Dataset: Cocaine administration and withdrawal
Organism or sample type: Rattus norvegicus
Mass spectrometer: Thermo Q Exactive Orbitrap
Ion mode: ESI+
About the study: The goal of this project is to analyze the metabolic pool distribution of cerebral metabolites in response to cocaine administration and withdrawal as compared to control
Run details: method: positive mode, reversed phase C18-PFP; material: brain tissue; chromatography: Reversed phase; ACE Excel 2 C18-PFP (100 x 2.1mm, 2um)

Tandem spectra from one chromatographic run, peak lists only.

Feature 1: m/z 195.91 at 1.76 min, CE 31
m/z,Intensität
70.10,4.13
89.09,13.64
133.16,12.60
138.17,4.38
149.10,19.63
151.09,4.62
154.17,12.24
163.89,100.00
177.04,10.31
178.05,21.74

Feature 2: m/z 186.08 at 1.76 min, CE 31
m/z,Intensität
110.18,45.90
139.11,22.75
140.15,10.56
154.05,9.70
157.16,25.54
158.07,24.55
167.08,100.00
168.20,54.20
169.07,60.79
170.10,53.32

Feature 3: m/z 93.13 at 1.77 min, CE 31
m/z,Intensität
57.08,11.05
75.15,100.00

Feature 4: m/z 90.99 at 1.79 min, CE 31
m/z,Intensität
59.05,3.71
62.17,26.68
63.22,17.47
72.18,100.00
73.14,39.14
74.16,6.23
78.90,3.09

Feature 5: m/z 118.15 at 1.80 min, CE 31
m/z,Intensität
72.11,100.00
100.02,2.37

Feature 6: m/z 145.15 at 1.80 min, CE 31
m/z,Intensität
85.11,100.00
86.09,6.57
103.08,5.26
126.22,4.07
127.11,44.63

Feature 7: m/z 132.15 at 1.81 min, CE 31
m/z,Intensität
86.25,100.00

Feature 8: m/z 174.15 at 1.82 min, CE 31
m/z,Intensität
127.19,17.29
128.20,100.00
157.12,2.60

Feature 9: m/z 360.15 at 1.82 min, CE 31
m/z,Intensität
124.05,2.71
180.07,2.78
198.07,100.00

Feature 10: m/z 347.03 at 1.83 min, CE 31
m/z,Intensität
128.26,4.45
174.15,100.00

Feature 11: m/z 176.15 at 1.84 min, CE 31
m/z,Intensität
127.22,6.03
128.19,45.14
129.15,100.00
130.20,3.68
157.08,3.11
158.19,4.19

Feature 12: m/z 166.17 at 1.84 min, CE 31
m/z,Intensität
120.10,100.00
149.02,2.97

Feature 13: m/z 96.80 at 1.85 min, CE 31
m/z,Intensität
55.13,100.00

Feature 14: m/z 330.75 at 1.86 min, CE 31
m/z,Intensität
120.16,6.61
166.09,100.00

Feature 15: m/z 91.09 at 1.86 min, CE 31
m/z,Intensität
91.19,100.00

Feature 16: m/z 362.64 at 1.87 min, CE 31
m/z,Intensität
166.18,2.40
198.19,3.51
200.20,2.15
287.05,3.73
316.02,5.62
317.00,2.98
344.14,100.00
345.29,7.94

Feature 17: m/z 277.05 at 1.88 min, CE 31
m/z,Intensität
147.08,100.00
235.23,2.88
258.37,3.36
259.15,32.01

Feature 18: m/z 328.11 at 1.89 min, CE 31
m/z,Intensität
310.18,100.00

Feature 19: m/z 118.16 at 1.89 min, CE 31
m/z,Intensität
72.21,100.00

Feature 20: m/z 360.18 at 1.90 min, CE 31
m/z,Intensität
124.02,2.50
180.10,3.10
198.11,100.00

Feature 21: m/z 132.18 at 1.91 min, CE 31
m/z,Intensität
86.25,100.00

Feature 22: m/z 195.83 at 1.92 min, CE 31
m/z,Intensität
70.18,7.82
89.08,24.72
121.05,19.60
133.11,26.98
150.07,4.56
151.19,5.88
163.91,100.00
168.14,3.82
177.08,15.88
178.12,6.71

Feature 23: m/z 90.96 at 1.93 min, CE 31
m/z,Intensität
59.06,2.04
60.13,2.32
61.42,10.16
62.22,14.49
63.24,4.35
72.06,100.00
73.12,9.84
74.12,2.61

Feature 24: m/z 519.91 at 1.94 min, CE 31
m/z,Intensität
154.15,2.87
196.09,100.00
357.95,25.63

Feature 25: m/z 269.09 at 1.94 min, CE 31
m/z,Intensität
206.06,13.46
223.08,28.08
251.97,100.00
253.09,3.62

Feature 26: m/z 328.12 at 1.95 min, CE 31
m/z,Intensität
310.20,100.00

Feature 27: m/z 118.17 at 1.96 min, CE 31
m/z,Intensität
72.16,100.00

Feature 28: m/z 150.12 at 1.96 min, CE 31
m/z,Intensität
121.02,15.67
122.09,2.77
123.19,7.48
131.10,3.81
132.95,100.00

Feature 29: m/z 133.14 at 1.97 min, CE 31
m/z,Intensität
86.16,100.00
87.15,6.52
114.13,2.46
115.05,7.02

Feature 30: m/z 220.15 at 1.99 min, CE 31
m/z,Intensität
72.15,2.23
90.09,40.36
116.03,3.76
174.13,3.34
184.10,24.57
202.07,100.00

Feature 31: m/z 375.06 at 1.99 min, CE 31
m/z,Intensität
340.11,68.90
357.19,23.68
358.04,100.00

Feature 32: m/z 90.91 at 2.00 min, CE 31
m/z,Intensität
62.15,9.22
72.12,100.00
73.15,4.87

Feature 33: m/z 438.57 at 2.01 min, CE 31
m/z,Intensität
196.17,49.37
276.11,44.24
363.04,38.43
373.30,34.59
378.48,28.64
394.85,29.54
410.18,41.02
420.20,48.41
421.05,100.00
429.23,49.22

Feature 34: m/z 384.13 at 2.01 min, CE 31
m/z,Intensität
220.16,2.81
221.11,3.18
252.07,100.00
253.10,6.29

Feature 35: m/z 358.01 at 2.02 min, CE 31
m/z,Intensität
137.13,2.39
154.14,3.02
196.10,100.00
340.19,8.38

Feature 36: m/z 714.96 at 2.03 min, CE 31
m/z,Intensität
357.91,100.00
520.12,6.70
640.74,3.63
665.57,6.23
682.45,2.68
693.43,13.28
695.59,3.36
702.60,3.97
704.66,4.45
706.78,5.35

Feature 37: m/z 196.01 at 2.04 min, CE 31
m/z,Intensität
137.10,45.26
154.05,100.00
163.94,16.65
179.11,6.97

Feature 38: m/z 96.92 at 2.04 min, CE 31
m/z,Intensität
55.22,35.72
67.12,13.34
69.13,100.00
79.04,83.25

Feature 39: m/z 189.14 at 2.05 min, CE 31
m/z,Intensität
132.19,20.40
143.11,100.00
170.99,57.32

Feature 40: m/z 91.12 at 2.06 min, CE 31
m/z,Intensität
51.25,6.57
59.15,69.63
61.42,9.28
62.25,22.85
63.28,6.00
72.23,89.60
73.19,100.00

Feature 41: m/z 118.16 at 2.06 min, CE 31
m/z,Intensität
72.09,100.00

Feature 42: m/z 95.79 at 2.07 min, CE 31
m/z,Intensität
63.14,15.89
67.21,100.00
68.32,13.49
69.47,8.31
79.01,23.71
80.08,6.89

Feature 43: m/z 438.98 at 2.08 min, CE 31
m/z,Intensität
134.99,3.71
152.18,27.56
153.14,2.07
194.22,2.45
223.12,100.00
224.16,10.91
355.94,3.40
360.98,2.27

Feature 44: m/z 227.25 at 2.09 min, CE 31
m/z,Intensität
100.16,5.83
117.11,2.11
209.17,100.00
210.24,4.18

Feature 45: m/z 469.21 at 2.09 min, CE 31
m/z,Intensität
156.20,5.64
157.23,64.36
158.26,5.58
185.07,100.00
186.17,12.73
256.16,13.67
271.39,4.77
419.15,4.91
450.15,24.15
451.47,37.16

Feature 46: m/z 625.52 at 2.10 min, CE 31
m/z,Intensität
419.12,14.45
503.44,100.00
540.25,26.83
563.65,59.57
564.26,98.24
571.82,22.08
601.78,17.40
604.76,14.76
607.49,43.80
613.38,16.78

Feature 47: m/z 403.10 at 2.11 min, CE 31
m/z,Intensität
315.18,26.42
357.15,100.00
358.12,8.75
361.20,2.83
367.98,2.62
385.08,9.48
386.05,12.38

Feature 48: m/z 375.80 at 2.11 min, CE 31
m/z,Intensität
157.16,83.74
185.03,93.31
207.13,43.29
235.10,44.17
242.11,39.48
252.75,23.36
334.88,44.21
336.34,35.47
340.23,57.23
358.03,100.00

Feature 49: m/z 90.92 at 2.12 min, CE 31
m/z,Intensität
59.15,20.14
60.00,4.83
61.94,42.68
63.25,2.89
72.17,100.00
73.10,24.15

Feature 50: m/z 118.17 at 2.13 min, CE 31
m/z,Intensität
72.10,100.00

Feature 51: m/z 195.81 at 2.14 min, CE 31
m/z,Intensität
70.09,10.30
133.12,2.77
137.10,5.68
151.12,2.87
154.18,11.40
163.96,100.00
167.18,2.77
177.07,5.18
178.09,5.99
179.07,13.18

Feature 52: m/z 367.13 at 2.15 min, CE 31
m/z,Intensität
229.23,13.43
271.11,3.99
331.16,11.69
349.12,100.00

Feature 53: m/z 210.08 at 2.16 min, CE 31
m/z,Intensität
191.16,24.52
192.10,100.00
193.12,41.19

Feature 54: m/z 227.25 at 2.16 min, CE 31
m/z,Intensität
100.12,6.83
117.23,2.01
209.13,100.00
210.18,4.99

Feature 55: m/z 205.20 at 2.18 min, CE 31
m/z,Intensität
188.16,100.00

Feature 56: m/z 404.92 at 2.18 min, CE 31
m/z,Intensität
191.11,11.23
192.08,20.43
193.16,9.72
209.08,77.15
210.10,100.00
211.19,22.02

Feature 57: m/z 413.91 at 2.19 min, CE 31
m/z,Intensität
146.09,3.59
188.09,34.03
191.11,6.54
192.13,18.88
193.19,7.29
205.17,100.00
209.10,13.84
210.11,98.97

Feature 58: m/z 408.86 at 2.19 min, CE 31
m/z,Intensität
146.12,2.16
188.11,26.32
205.08,100.00

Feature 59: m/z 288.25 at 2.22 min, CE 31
m/z,Intensität
85.07,65.48
86.18,3.16
126.89,46.53
144.37,8.88
145.08,39.65
177.16,3.34
186.76,5.29
229.09,100.00
230.17,12.71
243.09,6.44

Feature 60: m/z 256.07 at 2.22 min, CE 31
m/z,Intensität
239.13,100.00
